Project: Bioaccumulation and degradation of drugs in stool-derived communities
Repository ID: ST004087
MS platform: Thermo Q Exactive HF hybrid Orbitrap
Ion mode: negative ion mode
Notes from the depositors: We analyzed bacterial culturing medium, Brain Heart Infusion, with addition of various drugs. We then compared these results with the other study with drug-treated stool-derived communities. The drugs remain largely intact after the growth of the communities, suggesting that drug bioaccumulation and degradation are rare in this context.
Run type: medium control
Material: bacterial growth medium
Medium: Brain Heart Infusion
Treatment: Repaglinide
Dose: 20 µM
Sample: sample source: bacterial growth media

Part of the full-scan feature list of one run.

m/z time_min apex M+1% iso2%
231.932 0.34 5.3e6 - -
91.003 0.34 3.1e6 - -
146.938 0.34 2.3e6 - -
257.035 0.34 2.0e6 7 14
217.017 0.35 1.9e6 - -
393.278 0.39 2.2e6 22 31
128.035 0.39 1.6e6 - -
451.260 0.40 8.8e7 30 5
497.266 0.40 8.7e7 31 6
487.237 0.41 1.7e7 27 29
112.985 0.41 1.6e7 4 1
514.256 0.41 4.3e6 31 6
375.275 0.41 2.0e6 17 -
256.134 0.41 1.8e6 - -
121.029 0.42 3.0e7 7 -
144.045 0.42 1.8e7 9 5
565.254 0.42 3.2e6 34 7
242.140 0.42 3.2e6 17 -
166.050 0.42 2.0e6 - -
180.102 0.42 1.6e6 - -
189.076 0.42 1.8e7 10 -
150.019 0.42 9.3e6 7 -
510.244 0.42 3.4e6 - -
154.980 0.42 3.2e6 7 -
136.040 0.42 3.1e6 5 -
228.124 0.42 3.0e6 - -
68.995 0.42 2.9e6 - -
611.193 0.42 1.9e6 - -
150.055 0.42 1.8e6 - -
639.275 0.42 1.7e6 - -
187.007 0.43 1.4e7 8 -
158.924 0.43 1.3e7 - -
195.114 0.43 6.7e6 11 -
190.928 0.43 6.4e6 3 2
146.938 0.43 4.4e6 2 -
188.986 0.43 3.4e6 - -
91.003 0.43 3.3e6 - -
122.024 0.43 2.3e6 - -
203.002 0.43 2.2e6 - -
160.920 0.43 1.9e6 - -
229.098 0.43 1.7e6 16 -
126.952 0.44 9.2e6 - -
181.098 0.45 1.5e6 - -
160.841 0.45 2.0e6 - -
162.838 0.45 1.9e6 - -
61.987 0.46 2.4e6 - -
82.953 0.47 2.2e6 - -
242.140 0.47 2.0e6 - -
228.124 0.47 5.4e6 12 -
253.062 0.48 1.9e6 15 -
214.108 0.48 1.7e6 10 -
101.024 0.49 2.1e6 4 -
299.161 0.49 1.5e6 16 -
200.092 0.50 4.0e7 10 1
156.102 0.50 1.1e7 8 -
234.077 0.50 3.8e6 14 -
200.129 0.51 1.1e7 11 -
140.035 0.51 7.2e6 7 -
131.071 0.52 1.5e7 - -
126.952 0.52 6.6e6 - -
151.039 0.52 6.2e6 8 -
307.073 0.52 3.6e6 18 -
137.024 0.53 4.8e6 7 -
107.049 0.53 3.8e6 8 -
234.113 0.53 2.9e6 15 -
187.097 0.53 1.6e6 - -
186.077 0.54 1.0e7 9 -
142.087 0.54 3.2e6 7 -
428.186 0.54 3.0e6 22 -
131.071 0.54 3.3e7 6 1
175.061 0.54 4.4e6 7 -
186.113 0.54 4.3e6 11 -
112.985 0.55 1.6e7 - -
82.953 0.55 8.4e6 - -
84.950 0.55 3.3e6 - -
129.019 0.55 2.9e6 6 -
167.046 0.55 2.3e6 7 -
153.066 0.55 1.9e6 9 -
115.003 0.56 2.9e6 - -
210.077 0.56 2.3e6 14 -
145.050 0.56 6.1e6 6 -
165.055 0.59 5.3e6 9 -
218.049 0.59 1.9e6 11 -
117.055 0.60 3.6e7 6 1
218.085 0.60 1.8e6 12 7
161.045 0.61 2.8e6 8 -
89.024 0.61 2.1e7 3 1
112.985 0.61 1.6e7 - -
259.109 0.61 3.4e6 14 -
172.097 0.62 1.5e7 9 1
103.039 0.62 1.3e7 5 -
110.957 0.62 8.0e6 - -
129.055 0.62 6.4e6 - -
61.987 0.64 9.3e6 - -
110.957 0.65 6.8e6 - -
189.858 0.65 1.7e6 - -
146.965 0.66 3.1e6 - -
61.987 0.66 1.4e7 - -
187.861 0.67 2.8e6 3 -
61.987 0.68 1.6e7 - -
110.957 0.68 7.1e6 - -
241.899 0.69 1.7e7 2 4
61.987 0.69 1.7e7 - -
214.880 0.69 1.1e7 2 29
146.965 0.69 3.7e6 - -
91.003 0.69 3.5e6 - -
110.975 0.69 2.6e6 - -
158.045 0.69 2.3e6 8 -
195.906 0.69 1.7e6 - -
61.987 0.71 1.7e7 - -
230.103 0.71 1.6e6 11 -
103.039 0.71 5.4e6 - -
158.082 0.72 1.5e7 8 1
130.050 0.72 1.9e6 - -
89.024 0.73 2.8e7 3 1
61.987 0.73 2.1e7 - -
144.066 0.73 7.9e6 7 -
129.055 0.73 7.2e6 - -
101.024 0.73 1.7e6 - -
126.001 0.73 1.5e6 - -
61.987 0.74 1.5e7 - -
130.050 0.74 4.5e6 6 -
206.082 0.74 4.2e6 12 -
193.090 0.74 3.5e6 - -
112.985 0.75 1.8e7 - -
217.052 0.75 2.2e6 6 -
161.045 0.75 1.9e6 7 79
129.055 0.75 1.0e7 6 3
165.040 0.75 4.8e6 5 -
172.061 0.75 1.8e6 9 -
184.061 0.75 1.8e6 9 -
161.081 0.76 3.1e6 8 -
202.108 0.77 2.9e6 11 -
247.063 0.77 1.9e6 11 -
111.019 0.78 6.7e6 - -
227.013 0.78 3.4e6 9 6
131.034 0.79 1.6e7 5 -
312.193 0.79 2.6e6 16 -
174.077 0.79 1.7e6 8 -
267.099 0.80 1.6e6 12 -
230.013 0.80 5.3e6 11 4
192.066 0.81 1.0e7 - -
91.003 0.81 3.3e6 4 -
236.093 0.81 2.0e6 15 -
183.082 0.82 1.2e8 9 -
367.172 0.82 7.5e6 17 3
178.050 0.82 3.6e6 12 -
182.076 0.82 2.7e6 - -
196.061 0.82 1.5e6 12 -
111.019 0.82 7.1e7 5 1
126.001 0.82 3.3e6 - -
139.092 0.82 2.9e6 - -
147.066 0.83 2.3e7 6 1
291.099 0.84 1.7e7 15 1
169.991 0.84 5.1e6 8 5
190.054 0.85 1.1e7 8 4
144.066 0.85 8.9e6 7 -
126.001 0.85 3.4e6 6 5
164.986 0.85 2.7e6 - -
342.088 0.87 7.1e6 16 4
91.003 0.87 3.4e6 - -
226.120 0.88 8.2e6 11 1
287.089 0.88 3.2e6 - -
483.246 0.92 5.6e6 25 5
188.092 0.92 1.7e6 - -
309.109 0.92 1.6e6 16 -
241.119 0.93 7.1e7 12 1
191.073 0.93 7.1e6 6 -
115.039 0.93 4.0e6 7 -
190.076 0.93 1.9e6 - -
206.997 0.94 3.8e7 7 5
144.029 0.94 6.9e6 5 -
240.135 0.94 4.7e6 14 -
281.124 0.94 4.4e6 14 18
244.083 0.94 4.2e6 - -
198.077 0.94 1.9e6 9 -
61.987 0.94 1.7e6 - -
89.023 0.94 1.0e8 - -
209.012 0.94 9.9e6 5 -
136.991 0.94 3.9e6 - -
176.038 0.94 2.2e6 - -
173.045 0.94 1.6e6 - -
112.985 0.95 1.7e7 - -
91.003 0.95 3.5e6 - -
100.040 0.95 2.8e6 - -
325.151 0.96 1.6e6 18 -
147.066 0.96 3.6e7 7 1
68.995 0.96 2.1e6 - -
254.080 0.96 1.5e6 - -
218.103 0.97 4.2e7 9 1
189.057 0.97 2.9e7 6 1
188.061 0.97 7.7e6 5 23
243.968 0.97 4.4e6 10 -
437.214 0.97 2.6e6 22 -
353.135 0.97 1.6e6 22 -
89.023 0.98 4.1e8 4 1
116.034 0.98 3.9e6 - -
187.041 0.99 6.8e6 8 -
186.045 0.99 1.6e6 - -
117.018 1.00 3.2e8 2 1
